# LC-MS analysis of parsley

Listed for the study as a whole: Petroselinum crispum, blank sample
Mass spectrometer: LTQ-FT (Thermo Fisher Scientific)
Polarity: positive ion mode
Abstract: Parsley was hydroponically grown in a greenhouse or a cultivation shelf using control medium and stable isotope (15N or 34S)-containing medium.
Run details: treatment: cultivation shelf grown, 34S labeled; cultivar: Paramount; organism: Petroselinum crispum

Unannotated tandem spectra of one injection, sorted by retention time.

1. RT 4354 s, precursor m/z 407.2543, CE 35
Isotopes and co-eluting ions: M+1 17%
390.2520:41,389.2208:66,372.2928:32,371.3023:100,362.3267:2,354.2841:4,347.2974:3,344.2711:2,343.3072:3,326.3464:7,278.2908:4,261.2804:2,260.2039:12,196.1649:2

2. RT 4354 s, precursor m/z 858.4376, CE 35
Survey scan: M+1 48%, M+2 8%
827.5273:44,826.4939:100,809.5965:5,808.5417:12,733.4514:3,705.4349:2,660.5025:3,646.4714:3,628.4415:4,517.5200:2

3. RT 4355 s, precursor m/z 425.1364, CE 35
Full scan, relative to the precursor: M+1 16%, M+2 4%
416.2593:5,407.3095:27,406.2015:100,381.2735:8,379.1852:10,378.3008:74,377.3924:5,352.3031:18,325.8276:5,318.1881:19,298.0240:8,226.1086:7,225.1068:8,147.0195:5

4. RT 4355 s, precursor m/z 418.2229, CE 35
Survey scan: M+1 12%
400.3668:2,387.1518:100,369.2271:7,355.1757:2,281.1948:5,267.1235:3,263.1588:2

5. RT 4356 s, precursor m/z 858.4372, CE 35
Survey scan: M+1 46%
827.5279:45,826.5229:100,809.4932:5,808.5045:11,733.4999:3,705.5081:2,646.4091:3,628.4932:5

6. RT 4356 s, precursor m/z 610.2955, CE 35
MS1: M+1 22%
592.2515:3,535.3068:10,423.2167:4,405.2226:100

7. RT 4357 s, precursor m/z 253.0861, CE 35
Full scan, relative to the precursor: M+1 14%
239.0813:2,238.1478:20,235.0721:6,225.1456:11,197.1246:7,185.1067:5,179.0578:5,166.9405:4,152.0005:3,150.9112:100,128.9041:9,103.0218:2

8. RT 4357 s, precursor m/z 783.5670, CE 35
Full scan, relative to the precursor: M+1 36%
765.2736:59,747.1818:51,738.5533:53,711.1730:66,708.1375:50,701.7495:48,651.2310:40,633.0656:36,627.7247:31,620.5109:100,597.3088:31,529.5799:49,521.4006:38,513.2740:60

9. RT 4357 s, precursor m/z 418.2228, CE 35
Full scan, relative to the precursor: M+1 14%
400.3714:5,387.1286:100,369.2892:9,281.0657:7,266.9276:5,263.0827:3

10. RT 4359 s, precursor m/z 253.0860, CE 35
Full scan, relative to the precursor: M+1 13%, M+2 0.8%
239.0639:3,238.0970:21,235.1895:2,225.0547:11,197.0542:6,185.0990:4,179.0952:3,169.0645:2,167.0431:4,150.9979:100,129.0068:10

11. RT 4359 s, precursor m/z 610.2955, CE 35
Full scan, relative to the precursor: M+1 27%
535.2064:5,423.1570:3,405.2220:100

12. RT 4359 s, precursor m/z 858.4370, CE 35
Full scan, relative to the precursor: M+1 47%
827.5250:45,826.5237:100,809.5742:5,808.4960:10,733.3919:3,660.4128:3,646.4395:3,628.4600:4,517.4969:2

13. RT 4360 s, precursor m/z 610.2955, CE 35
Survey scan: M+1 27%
536.3387:2,535.3436:2,423.1097:4,406.3396:35,405.2568:100

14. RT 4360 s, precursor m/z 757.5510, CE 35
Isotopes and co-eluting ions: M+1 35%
741.7559:51,740.7119:100,726.2288:97,715.3392:50,711.9214:89,659.9495:69,638.1867:81,594.9842:51,580.4702:57,573.9853:51,517.3760:57,516.1266:82,497.4250:53,445.1553:60

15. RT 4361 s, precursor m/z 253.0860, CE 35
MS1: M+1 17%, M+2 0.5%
239.1204:2,238.1072:17,225.0262:9,197.1158:7,185.0316:2,179.0944:2,151.9106:3,151.0287:100,128.9826:14,102.9157:3

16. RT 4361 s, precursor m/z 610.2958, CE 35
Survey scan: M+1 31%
535.4322:3,423.1061:3,405.2322:100

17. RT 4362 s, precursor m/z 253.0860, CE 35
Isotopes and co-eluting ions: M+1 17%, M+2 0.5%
238.1643:19,225.2557:10,197.1597:5,151.0232:100,129.0152:12

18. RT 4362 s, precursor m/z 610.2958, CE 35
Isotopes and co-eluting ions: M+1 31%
535.2875:2,423.1459:5,406.2421:41,405.2580:100

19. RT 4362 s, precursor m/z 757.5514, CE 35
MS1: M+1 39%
749.0045:31,744.1439:35,740.3629:100,727.8095:30,726.1891:37,722.6132:68,639.1282:44,628.4839:31,626.4799:30,565.6184:35,553.7432:37,502.2947:55,497.3481:100,280.9526:44

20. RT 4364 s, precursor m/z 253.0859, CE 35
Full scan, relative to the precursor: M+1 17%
238.1143:17,225.1561:8,197.1742:5,152.0606:6,151.0121:100,128.9562:10

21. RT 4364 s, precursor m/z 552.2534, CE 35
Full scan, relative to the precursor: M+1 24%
534.3748:4,477.3320:7,423.0895:11,405.2453:100,372.3109:2,181.0929:2

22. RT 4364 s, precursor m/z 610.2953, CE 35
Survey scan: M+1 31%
423.1202:4,406.2520:44,405.2452:100

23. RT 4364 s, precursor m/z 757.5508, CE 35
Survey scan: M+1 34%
741.8343:44,740.1740:58,739.2683:54,735.8521:26,724.8959:100,711.2079:22,673.8519:18,616.7260:30,570.7137:31,563.1883:36,518.3753:20,506.3934:17,384.3407:26,239.1454:17

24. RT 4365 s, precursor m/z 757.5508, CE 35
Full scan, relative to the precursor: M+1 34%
749.0521:19,740.7955:100,739.8467:8,699.0185:10,683.3925:11,681.1375:8,659.9639:9,612.7628:10,565.7731:11,498.3455:15,497.3628:23,479.4546:11,445.2878:9,416.1471:10

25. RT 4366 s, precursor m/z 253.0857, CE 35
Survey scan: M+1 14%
238.1394:16,225.1538:9,197.1066:6,185.0713:3,151.9971:8,151.0023:100,129.0623:10

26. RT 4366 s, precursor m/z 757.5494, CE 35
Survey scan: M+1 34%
739.5194:100,738.4295:20,725.4803:29,724.8636:24,721.2653:24,693.1176:18,660.5064:25,643.3891:29,638.8476:18,503.6860:19,497.5864:30,472.4756:16,341.3300:19,277.0681:16

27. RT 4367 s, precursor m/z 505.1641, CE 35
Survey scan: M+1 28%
497.0453:26,487.3831:100,468.0546:33,460.1367:26,459.2438:29,454.4433:26,449.6656:37,445.3670:32,440.4511:43,417.1584:30,402.7415:37,392.1154:29,373.1860:28,301.1702:93

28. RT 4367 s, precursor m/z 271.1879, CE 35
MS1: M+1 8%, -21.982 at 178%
262.3231:11,254.2269:16,253.1635:100,248.0422:9,247.0599:12,243.2773:51,230.0725:14,229.2844:25,221.0569:8,201.2518:9,191.0855:8,178.9576:12,152.8877:54,104.9853:14

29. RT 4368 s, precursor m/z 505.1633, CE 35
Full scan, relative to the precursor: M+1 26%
495.4011:28,487.4958:100,443.1729:20,440.5127:20,418.3275:16,381.4484:22,353.3952:14,311.0316:14,301.2820:43,297.1005:15,279.2699:18,271.2669:14,160.0348:14,147.0988:13

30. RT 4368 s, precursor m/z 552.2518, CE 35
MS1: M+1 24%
534.3495:5,477.3377:9,423.0710:14,405.2707:100,404.3387:4,372.4051:3
